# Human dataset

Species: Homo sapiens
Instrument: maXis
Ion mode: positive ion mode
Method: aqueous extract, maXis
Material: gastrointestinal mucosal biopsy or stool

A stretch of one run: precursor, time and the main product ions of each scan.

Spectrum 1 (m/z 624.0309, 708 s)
477.987; 5.3
540.004; 10.4
558.015; 4.2
622.029; 100.0

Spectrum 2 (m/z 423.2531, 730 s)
143.001; 35.6
156.981; 29.2
158.998; 57.5
160.994; 26.9
167.035; 26.0
170.996; 100.0
171.031; 23.3
172.991; 50.5
173.010; 56.3
174.993; 56.3
175.994; 26.0
176.987; 47.4
177.007; 22.4
184.986; 58.0
185.014; 40.2
186.996; 23.4
187.027; 27.8
189.008; 72.2
199.003; 36.4
199.026; 38.4
341.203; 27.0
359.215; 52.7

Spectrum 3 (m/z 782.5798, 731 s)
125.002; 5.6
146.984; 100.0
184.077; 52.8
239.247; 4.5
265.254; 4.0
441.243; 5.8
467.259; 9.5
577.530; 33.5
578.532; 14.0
599.511; 55.6
600.514; 29.6
601.522; 7.8
723.502; 68.8
724.509; 21.2
725.509; 5.2
782.580; 70.2

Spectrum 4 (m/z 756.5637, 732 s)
146.984; 26.0
184.076; 100.0
551.510; 7.5
552.514; 4.0
573.495; 11.5
697.490; 12.9
698.489; 4.8
756.562; 15.1

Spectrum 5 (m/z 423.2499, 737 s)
140.988; 27.9
143.003; 44.8
145.015; 33.8
155.035; 24.2
156.982; 23.2
158.994; 39.2
160.990; 44.6
167.005; 24.0
170.995; 58.4
173.009; 38.3
174.990; 58.6
176.986; 24.9
181.052; 29.9
184.984; 45.0
185.994; 23.8
186.982; 35.5
189.007; 100.0
190.998; 41.1
199.004; 24.9
199.029; 28.3
201.017; 24.7
341.199; 23.8

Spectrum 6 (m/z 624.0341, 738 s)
393.971; 4.5
475.992; 4.7
477.989; 5.7
540.005; 11.6
558.015; 4.7
622.029; 100.0

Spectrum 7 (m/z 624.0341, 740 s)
477.988; 6.1
540.005; 14.5
558.016; 4.9
622.029; 100.0

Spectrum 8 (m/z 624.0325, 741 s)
477.987; 6.1
540.006; 13.1
558.016; 5.3
622.029; 100.0

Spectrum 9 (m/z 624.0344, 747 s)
477.991; 5.5
540.007; 12.1
622.031; 100.0

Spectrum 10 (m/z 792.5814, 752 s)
95.087; 4.0
135.120; 4.2
184.077; 50.1
185.080; 8.2
265.258; 13.1
267.271; 7.3
339.294; 6.6
341.310; 13.2
352.290; 9.4
604.549; 6.0
605.561; 100.0
606.563; 42.0
607.570; 13.0
789.637; 4.9

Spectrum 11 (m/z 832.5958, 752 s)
144.068; 9.0
146.987; 17.8
184.077; 100.0
185.084; 9.9
248.018; 8.7
275.971; 8.7
283.013; 12.5
285.006; 13.4
307.319; 11.7
470.678; 11.1
479.338; 8.8
566.851; 9.0
616.556; 10.2
627.547; 10.0
630.568; 9.0
631.627; 8.8
649.526; 23.7
650.626; 8.7
745.494; 12.8
747.514; 18.4
773.523; 22.0
832.598; 17.9

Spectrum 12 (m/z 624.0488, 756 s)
478.001; 6.5
540.021; 14.4
558.032; 4.9
622.045; 100.0

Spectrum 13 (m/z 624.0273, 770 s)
393.966; 4.2
477.986; 5.7
540.002; 12.0
622.024; 100.0

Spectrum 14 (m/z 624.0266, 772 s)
477.985; 5.3
540.000; 14.9
622.023; 100.0

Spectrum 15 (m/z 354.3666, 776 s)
102.091; 6.5
116.969; 7.0
124.082; 7.4
131.121; 7.3
137.136; 7.3
146.121; 7.6
148.081; 7.3
158.150; 7.4
162.839; 6.4
166.158; 8.5
173.077; 7.2
181.062; 6.7
182.115; 8.0
184.071; 17.7
185.094; 7.3
230.135; 22.1
276.823; 7.1
279.090; 6.7
284.288; 67.6
285.297; 8.9
313.134; 7.1
354.368; 100.0

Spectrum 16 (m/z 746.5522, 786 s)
121.097; 4.4
184.069; 100.0
185.073; 11.1
265.246; 5.4
605.534; 29.3
606.538; 12.7

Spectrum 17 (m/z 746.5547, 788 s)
104.104; 4.6
184.069; 100.0
265.246; 5.5
267.266; 4.3
605.537; 19.0
606.542; 13.1
607.542; 4.8
608.542; 4.0
744.572; 4.1

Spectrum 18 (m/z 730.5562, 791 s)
93.066; 10.1
113.074; 8.1
123.119; 8.8
124.998; 18.6
166.078; 7.9
184.069; 100.0
185.074; 14.1
247.242; 7.7
265.256; 10.8
272.254; 9.3
294.310; 12.6
304.155; 8.5
307.886; 7.8
339.284; 76.7
340.286; 21.1
340.327; 8.9
392.288; 13.4
430.740; 8.5
586.531; 8.2
589.542; 12.3
623.038; 8.8
727.528; 7.7

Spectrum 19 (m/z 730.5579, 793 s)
93.073; 7.5
97.062; 6.8
109.098; 6.9
155.010; 6.2
169.153; 6.5
174.878; 6.0
184.069; 100.0
185.077; 15.1
202.907; 6.8
275.277; 7.1
294.311; 8.9
321.995; 6.1
337.265; 12.7
339.282; 47.2
340.288; 14.9
341.294; 8.1
372.765; 6.5
392.285; 15.8
458.160; 6.0
549.482; 8.3
577.855; 8.8
589.529; 15.9

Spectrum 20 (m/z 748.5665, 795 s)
184.070; 100.0
185.073; 6.6
385.266; 4.9
605.533; 30.6
606.538; 13.9
748.563; 4.3

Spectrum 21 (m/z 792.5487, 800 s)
95.083; 6.8
109.101; 10.4
120.903; 4.7
135.115; 9.4
184.071; 46.3
185.072; 5.6
247.238; 6.1
249.257; 6.6
265.247; 10.1
266.260; 6.7
267.264; 6.1
284.810; 9.4
352.281; 15.0
353.279; 5.5
354.193; 4.9
421.269; 8.5
457.218; 5.4
604.520; 12.2
605.536; 100.0
606.542; 59.0
606.619; 6.9
607.546; 16.0

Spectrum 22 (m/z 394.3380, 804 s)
116.968; 1.7
121.102; 1.5
134.093; 15.7
135.094; 3.8
137.135; 1.7
152.993; 2.4
160.001; 1.6
167.035; 1.5
174.988; 1.6
184.075; 2.1
185.007; 3.1
185.072; 1.9
188.083; 1.6
207.064; 1.8
211.199; 1.6
220.862; 1.6
264.264; 2.0
265.263; 1.9
322.246; 2.5
323.254; 4.5
324.261; 2.4
394.338; 100.0

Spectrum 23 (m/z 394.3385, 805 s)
106.063; 0.7
134.094; 13.7
135.096; 1.6
322.246; 3.2
323.253; 3.4
324.257; 0.7
394.339; 100.0

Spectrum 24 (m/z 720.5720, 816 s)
124.998; 8.2
126.045; 10.0
136.067; 11.4
171.051; 10.2
176.985; 8.9
180.811; 8.9
184.069; 100.0
185.074; 21.9
186.082; 8.2
217.048; 9.1
235.136; 8.2
265.168; 12.7
284.808; 8.2
285.831; 8.4
341.192; 8.2
343.763; 7.8
344.755; 9.8
357.163; 8.2
434.226; 9.4
451.932; 8.4
497.151; 10.7
578.511; 9.6

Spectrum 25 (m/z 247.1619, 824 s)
86.942; 8.0
107.057; 10.2
113.910; 10.5
116.967; 7.0
123.854; 6.1
124.084; 100.0
125.087; 5.6
134.073; 6.2
135.970; 7.7
137.063; 7.3
148.082; 25.5
148.108; 5.7
149.084; 8.1
165.108; 12.6
174.085; 8.5
177.085; 7.4
189.112; 6.5
190.012; 5.9
190.086; 6.1
202.096; 5.7
205.062; 7.2
206.137; 8.6

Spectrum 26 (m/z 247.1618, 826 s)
65.050; 12.0
107.058; 19.0
107.089; 12.2
116.979; 9.9
117.160; 16.4
121.043; 10.5
124.084; 100.0
124.110; 11.2
125.090; 17.5
136.980; 8.8
148.081; 28.5
149.084; 13.6
162.093; 8.8
165.110; 15.5
167.984; 9.0
178.065; 16.0
189.109; 9.4
201.043; 8.5
205.102; 9.4
222.141; 10.9
230.149; 11.8
231.108; 9.0

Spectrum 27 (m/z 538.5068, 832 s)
118.968; 4.1
169.855; 4.1
252.265; 23.3
256.254; 6.4
264.158; 4.7
264.263; 100.0
265.266; 24.9
266.265; 4.9
282.272; 18.9
283.276; 6.1
535.310; 11.5
536.305; 4.1

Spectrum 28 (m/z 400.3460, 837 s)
118.968; 5.0
157.009; 5.0
172.127; 15.0
181.024; 5.8
191.907; 5.6
197.943; 5.9
205.073; 5.9
206.108; 4.8
217.818; 5.3
225.095; 6.6
236.885; 4.9
245.940; 6.4
247.867; 5.0
253.918; 5.7
261.077; 6.1
284.251; 6.1
323.198; 4.6
343.210; 5.2
373.955; 5.1
375.953; 5.6
385.322; 6.1
400.348; 100.0

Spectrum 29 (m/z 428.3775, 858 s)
110.125; 5.1
121.961; 5.6
149.004; 5.3
158.964; 6.4
181.948; 5.4
194.047; 8.2
213.010; 8.1
224.043; 6.4
233.073; 6.1
245.164; 6.4
247.085; 5.2
255.050; 5.1
318.154; 5.7
321.306; 7.1
322.844; 6.2
323.151; 6.4
327.215; 11.2
357.180; 5.6
370.182; 6.5
426.263; 6.1
426.357; 10.7
428.376; 100.0

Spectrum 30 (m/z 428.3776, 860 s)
101.068; 4.0
158.957; 8.8
159.078; 3.7
170.985; 4.2
184.895; 4.4
198.998; 3.6
204.098; 3.2
226.944; 7.1
233.076; 3.2
247.179; 4.3
256.057; 3.2
268.726; 3.9
313.097; 3.5
317.194; 3.7
327.218; 4.7
331.154; 3.2
343.205; 3.5
358.662; 3.9
367.151; 4.1
384.249; 4.0
412.341; 3.8
428.377; 100.0

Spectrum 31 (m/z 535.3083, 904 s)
113.132; 11.3
165.082; 12.0
183.053; 14.9
183.964; 11.6
185.070; 12.8
216.932; 12.3
217.073; 16.1
227.117; 13.5
231.095; 10.8
241.035; 14.2
255.078; 10.8
271.139; 11.1
321.138; 14.0
324.198; 13.5
343.212; 10.4
355.247; 11.6
365.157; 10.8
445.272; 13.7
449.203; 19.8
486.429; 13.0
533.333; 28.9
535.311; 100.0

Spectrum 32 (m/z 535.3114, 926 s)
158.962; 20.1
162.014; 9.6
162.992; 10.4
183.051; 9.2
189.005; 12.7
210.872; 9.2
245.965; 12.5
255.044; 12.1
287.233; 13.9
302.807; 9.6
337.138; 11.9
343.220; 9.8
351.933; 9.8
381.158; 12.5
399.226; 10.5
400.291; 10.2
450.199; 10.4
488.382; 10.4
531.169; 14.1
533.324; 11.5
533.467; 10.2
535.310; 100.0

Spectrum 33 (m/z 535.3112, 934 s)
129.901; 10.0
145.100; 13.5
158.961; 33.5
176.058; 11.1
183.060; 14.3
240.914; 11.1
256.065; 10.9
265.074; 12.0
310.182; 13.0
320.144; 11.7
337.166; 10.7
351.211; 11.5
387.907; 13.7
414.192; 11.7
421.012; 15.6
455.973; 11.1
487.273; 11.5
532.372; 11.7
533.303; 18.2
533.351; 35.7
533.458; 10.3
535.314; 100.0

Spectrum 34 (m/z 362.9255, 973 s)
90.976; 9.2
111.044; 11.7
116.050; 8.6
136.090; 10.0
158.963; 100.0
159.962; 7.5
163.914; 10.0
178.064; 7.1
203.056; 8.9
212.876; 7.8
214.096; 7.0
226.951; 27.4
227.031; 8.3
268.059; 11.0
268.293; 9.9
280.149; 11.0
290.896; 7.3
360.208; 7.6
361.087; 8.9
361.151; 9.2
361.216; 13.5
361.363; 9.1

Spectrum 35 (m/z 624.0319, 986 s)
477.988; 5.1
540.005; 12.6
558.016; 4.8
622.029; 100.0

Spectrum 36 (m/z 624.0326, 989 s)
477.989; 5.3
540.005; 14.1
558.016; 4.6
622.029; 100.0

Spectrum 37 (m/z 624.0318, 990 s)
477.988; 4.6
540.005; 11.5
622.029; 100.0

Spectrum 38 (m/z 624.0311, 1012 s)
477.988; 5.3
540.004; 12.7
558.013; 4.3
622.029; 100.0

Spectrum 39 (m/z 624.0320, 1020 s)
477.987; 5.0
540.004; 12.3
622.029; 100.0

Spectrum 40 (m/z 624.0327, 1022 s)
477.988; 5.3
540.005; 13.4
622.030; 100.0
